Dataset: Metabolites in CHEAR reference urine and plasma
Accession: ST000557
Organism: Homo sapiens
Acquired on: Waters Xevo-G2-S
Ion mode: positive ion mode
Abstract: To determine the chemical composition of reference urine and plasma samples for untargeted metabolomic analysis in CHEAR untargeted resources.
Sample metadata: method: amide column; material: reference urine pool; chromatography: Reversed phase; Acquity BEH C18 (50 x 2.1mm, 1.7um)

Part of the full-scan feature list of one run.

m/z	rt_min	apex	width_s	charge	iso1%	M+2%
504.239	0.91	1.1e3	6	-	-	-
284.171	0.91	9.0e2	17	-	-	-
409.204	0.91	7.4e2	11	-	-	-
349.198	0.91	6.4e2	9	-	-	-
722.466	0.91	6.4e2	13	-	-	-
766.560	0.91	6.2e2	8	-	-	-
167.076	0.91	6.1e2	9	-	-	-
811.573	0.91	4.4e2	6	-	-	-
365.167	0.93	1.1e3	18	-	-	-
301.222	0.93	7.5e2	9	-	-	-
139.988	0.93	6.3e2	12	-	-	-
702.529	0.93	4.4e2	7	-	-	-
546.382	0.94	1.5e3	13	-	-	-
634.421	0.94	1.4e3	8	-	-	-
284.187	0.94	1.1e3	12	-	-	-
481.268	0.94	8.1e2	18	-	-	-
151.038	0.94	7.7e2	16	-	-	-
131.165	0.94	7.3e2	12	-	-	-
652.480	0.94	4.4e2	10	-	-	-
488.342	0.97	1.5e3	10	-	-	-
634.489	0.97	1.4e3	18	-	-	-
328.243	0.97	1.4e3	12	-	-	-
437.231	0.97	1.4e3	7	-	-	-
541.267	0.97	1.2e3	6	-	-	-
365.159	0.97	1.2e3	7	-	-	-
326.192	0.97	1.1e3	16	-	-	-
244.141	0.97	1.0e3	11	-	-	-
505.269	0.97	9.7e2	12	-	-	-
666.414	0.97	9.1e2	8	-	-	-
428.255	0.97	8.7e2	12	-	-	-
535.346	0.97	8.6e2	9	-	-	-
171.063	0.97	8.2e2	7	-	-	-
546.371	0.97	7.9e2	21	-	-	-
297.177	0.97	7.7e2	10	-	-	-
636.377	0.97	6.9e2	6	-	-	-
658.509	0.97	6.8e2	12	-	-	-
386.239	0.97	6.0e2	16	-	-	-
284.129	0.97	5.5e2	11	-	-	-
547.330	0.98	1.6e3	9	-	-	-
497.239	0.98	1.6e3	13	-	-	-
219.103	0.98	1.5e3	8	-	-	-
349.178	0.98	1.4e3	22	-	-	-
249.152	0.98	1.4e3	5	-	-	-
478.292	0.98	1.2e3	13	-	-	-
592.365	0.98	6.9e2	7	-	-	-
576.420	0.98	6.9e2	8	-	-	-
620.432	0.98	6.7e2	8	-	-	-
356.232	0.98	6.1e2	14	-	-	-
168.079	0.98	6.1e2	9	-	-	-
461.290	0.98	5.9e2	17	-	-	-
128.063	0.98	5.9e2	5	-	-	-
784.499	0.98	4.4e2	7	-	-	-
152.072	0.98	4.1e2	4	-	-	-
497.230	1.00	1.6e3	13	-	-	-
678.512	1.00	1.5e3	10	-	-	-
810.563	1.00	1.5e3	18	-	-	-
393.200	1.00	1.4e3	14	-	-	-
755.082	1.00	1.3e3	6	-	-	-
679.510	1.00	1.3e3	14	-	-	-
757.069	1.00	1.2e3	8	-	-	-
811.136	1.00	1.0e3	7	-	-	-
453.228	1.00	9.1e2	13	-	-	-
623.380	1.00	8.8e2	14	-	-	-
330.219	1.00	8.7e2	7	-	-	-
124.074	1.00	8.6e2	16	-	-	-
185.108	1.00	7.3e2	8	-	-	-
522.312	1.00	6.8e2	13	-	-	-
813.170	1.00	6.5e2	9	-	-	-
504.315	1.02	1.5e3	10	-	-	-
434.272	1.02	1.4e3	9	-	-	-
755.071	1.02	1.2e3	11	-	-	-
349.185	1.02	1.2e3	23	-	-	-
813.130	1.02	1.2e3	9	-	-	-
591.408	1.02	1.1e3	11	-	-	-
710.417	1.02	9.6e2	13	-	-	-
592.356	1.02	9.4e2	13	-	-	-
168.083	1.02	8.9e2	11	-	-	-
226.107	1.02	8.3e2	9	-	-	-
623.346	1.02	6.9e2	21	-	-	-
488.358	1.02	5.8e2	6	-	-	-
409.207	1.02	5.7e2	13	-	-	-
664.460	1.02	5.3e2	11	-	-	-
696.413	1.03	1.1e3	11	-	-	-
481.260	1.03	9.2e2	16	-	-	-
214.146	1.03	8.3e2	8	-	-	-
354.095	1.03	6.4e2	8	-	-	-
570.462	1.03	5.9e2	16	-	-	-
213.099	1.05	1.3e3	14	-	-	-
194.099	1.05	1.2e3	10	-	-	-
373.182	1.05	1.1e3	13	-	-	-
854.585	1.05	8.7e2	14	-	-	-
115.056	1.05	8.6e2	10	-	-	-
293.149	1.05	6.6e2	8	-	-	-
373.210	1.05	6.1e2	6	-	-	-
207.092	1.05	5.5e2	7	-	-	-
423.164	1.05	4.4e2	8	-	-	-
479.315	1.05	4.3e2	10	-	-	-
593.316	1.05	4.3e2	7	-	-	-
150.128	1.07	1.2e3	9	-	-	-
187.144	1.07	1.1e3	21	-	-	-
192.079	1.07	9.4e2	9	-	-	-
566.342	1.07	7.5e2	22	-	-	-
609.430	1.07	7.0e2	11	-	-	-
137.109	1.07	6.9e2	5	-	-	-
425.304	1.07	6.1e2	5	-	-	-
810.528	1.07	4.3e2	4	-	-	-
424.158	1.08	1.5e3	13	-	-	-
592.326	1.08	1.4e3	12	-	-	-
400.197	1.08	1.2e3	11	-	-	-
825.205	1.08	8.8e2	8	-	-	-
165.139	1.08	8.1e2	31	-	-	-
653.448	1.08	5.7e2	12	-	-	-
723.489	1.08	5.1e2	13	-	-	-
811.566	1.08	3.8e2	8	-	-	-
767.125	1.10	1.2e3	9	-	-	-
188.108	1.10	1.1e3	6	-	-	-
769.190	1.10	1.1e3	11	-	-	-
424.144	1.10	7.7e2	10	-	-	-
461.229	1.10	5.2e2	9	-	-	-
679.447	1.10	4.7e2	15	-	-	-
418.043	1.12	1.2e3	8	-	-	-
548.323	1.12	1.1e3	10	-	-	-
723.509	1.12	9.5e2	8	-	-	-
102.127	1.12	9.1e2	23	-	-	-
679.460	1.12	9.0e2	10	-	-	-
206.094	1.12	8.3e2	6	-	-	-
579.349	1.12	8.0e2	8	-	-	-
547.396	1.12	7.5e2	14	-	-	-
226.104	1.12	6.9e2	7	-	-	-
129.070	1.12	6.6e2	9	-	-	-
658.505	1.12	5.5e2	6	-	-	-
285.171	1.12	5.0e2	6	-	-	-
770.165	1.14	1.6e3	19	-	-	-
740.467	1.14	1.5e3	13	-	-	-
206.079	1.14	1.3e3	5	-	-	-
424.167	1.14	1.1e3	5	-	-	-
151.129	1.14	9.1e2	12	-	-	-
346.232	1.14	8.7e2	9	-	-	-
697.460	1.14	7.4e2	6	-	-	-
712.123	1.14	7.1e2	9	-	-	-
316.217	1.14	5.8e2	10	-	-	-
502.340	1.14	4.9e2	11	-	-	-
823.219	1.15	1.6e3	14	-	-	-
253.129	1.15	1.5e3	15	-	-	-
151.123	1.15	1.3e3	11	-	-	-
502.357	1.15	8.0e2	36	-	-	-
461.238	1.15	7.8e2	7	-	-	-
166.080	1.15	5.5e2	14	-	-	-
768.124	1.15	5.1e2	5	-	-	-
770.125	1.15	5.0e2	11	-	-	-
165.064	1.17	9.9e2	6	-	-	-
359.262	1.17	7.6e2	23	-	-	-
148.110	1.17	7.2e2	10	-	-	-
636.368	1.17	6.1e2	11	-	-	-
826.220	1.17	5.7e2	11	-	-	-
811.111	1.17	5.7e2	13	-	-	-
131.161	1.17	4.5e2	12	-	-	-
473.102	1.19	1.5e3	12	-	-	-
325.155	1.19	1.4e3	10	-	-	-
359.978	1.19	1.4e3	11	-	-	-
302.197	1.19	8.1e2	5	-	-	-
91.055	1.19	5.9e2	33	-	-	-
715.120	1.19	5.3e2	11	-	-	-
153.138	1.19	3.9e2	8	-	-	-
460.225	1.20	1.6e3	5	-	-	-
415.274	1.20	1.5e3	5	-	-	-
768.164	1.20	1.5e3	7	-	-	-
123.099	1.20	1.5e3	11	-	-	-
158.118	1.20	9.4e2	16	-	-	-
697.445	1.20	6.6e2	7	-	-	-
239.154	1.20	6.5e2	6	-	-	-
384.221	1.20	6.5e2	9	-	-	-
556.271	1.20	6.2e2	18	-	-	-
516.306	1.20	4.3e2	7	-	-	-
168.074	1.20	4.1e2	8	-	-	-
272.178	1.22	1.5e3	8	-	-	-
239.142	1.22	7.7e2	6	-	-	-
500.385	1.22	5.3e2	11	-	-	-
766.501	1.22	4.8e2	7	-	-	-
148.114	1.22	4.6e2	9	-	-	-
473.282	1.22	3.4e2	7	-	-	-
358.244	1.24	1.4e3	8	-	-	-
546.415	1.24	1.3e3	5	-	-	-
328.240	1.24	1.3e3	7	-	-	-
428.245	1.24	1.0e3	36	-	-	-
377.205	1.24	1.0e3	7	-	-	-
118.063	1.24	9.0e2	13	-	-	-
498.419	1.24	7.4e2	7	-	-	-
394.278	1.24	7.3e2	5	-	-	-
565.329	1.24	7.3e2	11	-	-	-
504.311	1.24	7.0e2	6	-	-	-
356.246	1.25	1.4e3	19	-	-	-
180.065	1.25	1.2e3	14	-	-	-
244.157	1.25	7.6e2	10	-	-	-
491.307	1.25	6.9e2	5	-	-	-
147.092	1.25	6.8e2	9	-	-	-
825.246	1.25	4.3e2	5	-	-	-
490.334	1.25	4.0e2	7	-	-	-
297.152	1.28	1.6e3	9	-	-	-
220.123	1.28	1.1e3	6	-	-	-
